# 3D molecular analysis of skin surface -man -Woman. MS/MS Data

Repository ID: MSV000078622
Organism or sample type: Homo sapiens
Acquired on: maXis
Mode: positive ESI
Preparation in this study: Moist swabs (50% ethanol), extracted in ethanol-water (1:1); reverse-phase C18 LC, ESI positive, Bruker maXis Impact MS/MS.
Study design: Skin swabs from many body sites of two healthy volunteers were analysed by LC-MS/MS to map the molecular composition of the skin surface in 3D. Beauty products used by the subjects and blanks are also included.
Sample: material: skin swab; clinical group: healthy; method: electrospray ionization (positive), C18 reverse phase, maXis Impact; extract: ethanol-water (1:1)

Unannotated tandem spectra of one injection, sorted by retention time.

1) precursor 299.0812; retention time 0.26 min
m/z 261.069 25, 233.025 24, 215.012 27, 197.100 40, 178.059 69, 176.149 24, 176.103 100, 164.013 24, 159.076 45, 114.061 26

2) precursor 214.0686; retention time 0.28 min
m/z 212.121 79, 198.121 86, 197.038 88, 193.005 74, 174.008 83, 172.045 84, 156.075 88, 121.963 100, 116.074 71, 110.072 91

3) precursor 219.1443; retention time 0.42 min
m/z 217.106 100, 203.119 25, 201.120 20, 191.079 25, 190.060 28, 188.060 24, 180.061 20, 175.039 23, 174.079 19, 173.127 76

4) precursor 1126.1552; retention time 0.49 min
m/z 922.078 32, 570.893 33, 223.111 35, 207.106 34, 205.098 100, 190.079 28, 189.074 28, 188.069 74, 144.078 29, 118.065 30

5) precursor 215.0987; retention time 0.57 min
m/z 201.087 80, 198.124 100, 174.997 75, 166.965 86, 152.043 91, 151.043 95, 144.025 86, 133.033 86, 126.053 77, 113.064 71

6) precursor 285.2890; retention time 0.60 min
m/z 283.110 100, 269.970 78, 255.003 84, 245.184 89, 229.132 76, 227.082 95, 201.186 76, 146.975 75, 137.134 76, 121.101 75

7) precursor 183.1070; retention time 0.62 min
m/z 181.179 46, 181.073 54, 167.109 79, 165.086 100, 165.058 53, 146.990 47, 141.020 56, 125.023 47, 119.049 51, 112.036 50

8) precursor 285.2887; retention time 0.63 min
m/z 244.991 80, 226.118 81, 225.101 95, 222.975 78, 221.139 83, 209.118 78, 153.127 100, 112.032 86, 103.075 76, 89.042 93

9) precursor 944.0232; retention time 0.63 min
m/z 802.825 94, 701.439 88, 592.345 82, 588.979 80, 501.093 100, 474.947 96, 384.966 80, 368.002 84, 240.888 88, 188.068 90

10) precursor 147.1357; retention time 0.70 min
m/z 138.122 42, 132.002 38, 130.118 35, 129.115 100, 126.120 36, 120.109 78, 111.100 41, 110.977 32, 99.104 32, 94.068 37

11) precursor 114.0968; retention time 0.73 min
m/z 98.076 100, 96.078 72, 96.051 100

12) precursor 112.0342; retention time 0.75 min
m/z 99.610 31, 96.268 100, 96.080 77, 95.049 92, 85.234 62

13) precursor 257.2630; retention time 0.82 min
m/z 215.205 66, 211.100 72, 208.095 70, 177.022 84, 165.162 100, 125.986 69, 121.064 89, 109.073 61, 107.085 77, 103.069 61

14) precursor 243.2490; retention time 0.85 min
m/z 241.039 51, 241.008 62, 229.120 67, 211.134 51, 188.912 55, 183.096 100, 166.064 57, 155.074 53, 144.989 54, 144.063 56

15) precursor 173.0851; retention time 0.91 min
m/z 171.045 28, 163.024 33, 152.046 37, 127.108 38, 116.972 26, 115.072 35, 115.038 100, 114.090 26, 114.056 35, 107.087 34

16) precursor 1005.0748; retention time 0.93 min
m/z 943.985 100, 943.352 22, 943.272 23, 922.027 17, 817.414 19, 703.781 17, 690.331 17, 655.908 15, 548.947 19, 153.053 19

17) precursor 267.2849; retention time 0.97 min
m/z 247.154 49, 238.030 43, 229.113 53, 221.032 46, 195.019 68, 177.008 100, 138.042 47, 131.000 84, 120.083 74, 109.098 51

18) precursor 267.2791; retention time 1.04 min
m/z 242.249 50, 207.134 67, 203.065 51, 188.065 74, 178.093 46, 177.009 100, 137.057 61, 131.005 45, 118.100 50, 95.087 52

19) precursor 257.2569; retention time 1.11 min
m/z 248.891 82, 239.148 100, 219.193 73, 201.034 86, 178.109 65, 159.011 84, 156.014 75, 146.915 75, 129.090 73, 87.958 92

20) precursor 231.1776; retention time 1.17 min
m/z 202.122 52, 192.981 49, 190.961 46, 183.005 56, 167.073 57, 139.035 47, 118.085 100, 116.076 93, 113.961 46, 100.983 61

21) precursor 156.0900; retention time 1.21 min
m/z 112.029 100, 111.025 25, 103.018 26, 98.935 22, 93.094 18

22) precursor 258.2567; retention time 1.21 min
m/z 256.231 87, 244.120 80, 243.958 74, 239.149 98, 223.052 83, 215.009 76, 140.980 93, 132.101 81, 103.073 100, 103.045 74

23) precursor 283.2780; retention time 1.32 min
m/z 273.108 72, 224.099 60, 223.093 100, 187.169 61, 167.140 57, 158.094 56, 145.964 58, 145.087 69, 144.097 72, 133.104 58

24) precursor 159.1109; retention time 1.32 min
m/z 149.006 21, 142.100 21, 141.964 28, 139.987 23, 135.088 19, 123.084 21, 112.028 100, 100.991 28, 97.062 28, 89.936 23

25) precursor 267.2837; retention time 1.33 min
m/z 265.140 100, 265.107 86, 265.072 84, 264.146 77, 251.008 87, 224.031 79, 177.005 95, 158.009 98, 153.036 75, 113.969 84

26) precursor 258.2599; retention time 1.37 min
m/z 244.110 77, 234.056 75, 199.044 75, 197.080 81, 191.178 83, 169.196 79, 168.969 100, 162.990 79, 134.945 98, 132.103 79

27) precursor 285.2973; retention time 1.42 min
m/z 249.217 57, 239.063 63, 239.013 55, 225.106 63, 199.176 55, 157.035 65, 131.087 60, 121.096 58, 118.043 58, 103.077 100

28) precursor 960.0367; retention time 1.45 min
m/z 957.338 63, 842.298 62, 817.214 100, 771.216 63, 758.005 60, 637.076 73, 629.909 73, 544.141 70, 502.170 65, 483.073 77

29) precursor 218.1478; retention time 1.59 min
m/z 212.084 46, 188.084 54, 178.125 29, 174.991 42, 165.098 53, 162.998 43, 144.085 100, 143.078 29, 141.105 23, 115.066 57

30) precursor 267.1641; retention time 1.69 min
m/z 265.178 49, 265.141 100, 251.131 54, 249.154 57, 247.095 51, 239.047 52, 225.080 60, 222.010 48, 195.110 50, 130.118 61

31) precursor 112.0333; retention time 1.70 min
m/z 110.058 47, 104.993 100, 103.022 81, 99.014 84

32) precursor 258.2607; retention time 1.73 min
m/z 239.145 56, 221.035 53, 215.210 58, 201.186 59, 193.006 100, 167.067 58, 159.134 63, 155.125 64, 139.105 55, 125.097 58

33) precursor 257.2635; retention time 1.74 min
m/z 211.048 54, 199.095 100, 198.079 54, 197.067 64, 167.150 76, 159.139 57, 157.130 53, 150.145 69, 111.040 56, 103.082 56

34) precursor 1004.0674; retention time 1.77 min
m/z 946.016 23, 944.991 34, 943.993 100, 925.395 21, 840.376 25, 787.588 24, 677.145 24, 563.802 26, 288.932 23, 135.003 23

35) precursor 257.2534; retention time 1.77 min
m/z 223.099 96, 219.214 83, 200.092 76, 193.250 74, 181.122 85, 168.147 100, 168.023 76, 159.137 87, 132.859 78, 130.100 80

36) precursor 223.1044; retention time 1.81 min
m/z 221.077 100, 207.100 48, 200.987 68, 182.971 72, 181.093 46, 177.014 45, 167.111 59, 141.962 96, 127.155 44, 119.081 47

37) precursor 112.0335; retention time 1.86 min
m/z 98.512 100

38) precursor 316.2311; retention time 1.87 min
m/z 229.011 46, 227.091 45, 223.089 45, 182.047 45, 179.029 100, 174.055 70, 172.915 45, 168.935 47, 155.949 57, 151.046 46

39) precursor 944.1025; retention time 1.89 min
m/z 907.994 61, 879.894 59, 857.892 76, 837.193 69, 758.547 83, 750.893 69, 729.901 59, 727.892 76, 234.104 100, 144.061 74

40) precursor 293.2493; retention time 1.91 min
m/z 283.260 9, 274.227 7, 273.214 9, 233.066 7, 161.135 12, 160.134 100, 156.064 8, 139.038 13, 123.044 9, 98.096 9

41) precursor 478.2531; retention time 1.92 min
m/z 475.198 81, 435.089 83, 407.156 94, 386.192 85, 385.214 100, 347.127 87, 335.094 85, 277.115 79, 271.030 92, 253.089 81

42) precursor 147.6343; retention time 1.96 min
m/z 146.122 26, 131.000 44, 130.009 26, 129.959 22, 129.115 100, 126.040 26, 124.121 22, 124.106 24, 120.110 32, 115.029 25

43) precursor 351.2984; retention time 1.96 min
m/z 311.048 94, 303.215 89, 291.087 87, 288.073 100, 284.705 91, 279.079 77, 227.198 96, 201.008 79, 168.046 83, 163.023 89

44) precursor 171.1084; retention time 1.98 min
m/z 169.051 100, 155.014 41, 154.027 49, 152.036 36, 144.962 43, 136.952 36, 126.069 50, 125.112 39, 125.094 38, 105.943 37

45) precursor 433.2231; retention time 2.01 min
m/z 431.280 56, 415.246 58, 378.407 53, 373.133 100, 343.127 56, 306.276 58, 253.048 58, 139.037 79, 129.860 72, 125.030 57

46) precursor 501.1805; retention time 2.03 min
m/z 422.901 94, 407.020 96, 373.114 75, 367.070 100, 357.040 94, 333.035 83, 303.195 81, 298.119 79, 234.896 90, 211.088 75

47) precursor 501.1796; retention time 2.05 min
m/z 463.185 91, 457.076 78, 384.957 93, 382.054 91, 356.664 79, 340.004 79, 303.124 86, 225.041 97, 187.108 100, 122.077 78

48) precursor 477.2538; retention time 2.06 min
m/z 383.031 100, 383.004 79, 355.072 77, 344.008 85, 306.126 87, 257.113 85, 228.099 77, 209.083 87, 194.053 74, 133.058 76

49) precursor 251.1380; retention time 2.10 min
m/z 249.144 84, 244.872 67, 235.100 84, 232.071 100, 230.018 72, 226.153 64, 203.121 76, 194.985 79, 133.031 72, 112.027 81

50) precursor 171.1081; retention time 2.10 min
m/z 169.098 92, 155.063 100, 144.957 85, 142.059 77, 141.047 89, 131.000 96, 127.072 92, 126.062 87, 111.004 72, 90.901 83

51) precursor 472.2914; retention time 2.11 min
m/z 455.252 100, 413.250 25, 386.118 26, 336.056 32, 306.129 26, 305.173 25, 226.087 25, 209.057 30, 151.100 29, 125.061 27

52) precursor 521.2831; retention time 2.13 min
m/z 519.181 78, 518.225 75, 492.014 85, 397.081 100, 353.293 73, 299.051 77, 289.046 93, 242.161 95, 172.988 77, 118.089 73

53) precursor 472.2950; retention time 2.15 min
m/z 470.389 22, 455.251 100, 443.036 19, 423.188 22, 370.076 20, 367.070 25, 357.167 20, 336.885 19, 261.133 20, 253.115 29

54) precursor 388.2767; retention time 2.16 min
m/z 386.200 98, 372.227 85, 362.346 90, 332.306 90, 291.922 100, 289.205 78, 287.074 88, 255.273 82, 133.090 78, 103.042 87

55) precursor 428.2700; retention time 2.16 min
m/z 419.711 44, 411.221 100, 393.243 30, 391.245 40, 370.118 35, 369.942 32, 269.143 30, 261.133 33, 238.982 36, 223.092 32

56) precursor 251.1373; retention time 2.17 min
m/z 232.143 96, 223.111 64, 218.025 80, 216.125 69, 206.999 64, 204.078 100, 188.024 91, 181.127 80, 164.985 69, 112.029 78

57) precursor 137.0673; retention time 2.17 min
m/z 115.964 90, 113.963 100

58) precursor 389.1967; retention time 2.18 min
m/z 387.155 56, 371.226 100, 305.082 34, 293.165 35, 275.051 39, 230.084 50, 227.108 43, 209.155 48, 188.914 35, 148.977 36

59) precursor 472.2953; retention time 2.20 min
m/z 470.168 23, 456.250 44, 455.249 100, 383.249 16, 322.205 17, 269.117 20, 247.129 21, 213.106 16, 161.100 20, 133.090 36

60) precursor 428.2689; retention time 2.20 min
m/z 415.250 23, 411.227 100, 403.718 20, 369.131 20, 346.119 21, 269.205 20, 254.091 19, 248.012 21, 142.087 20, 107.087 19
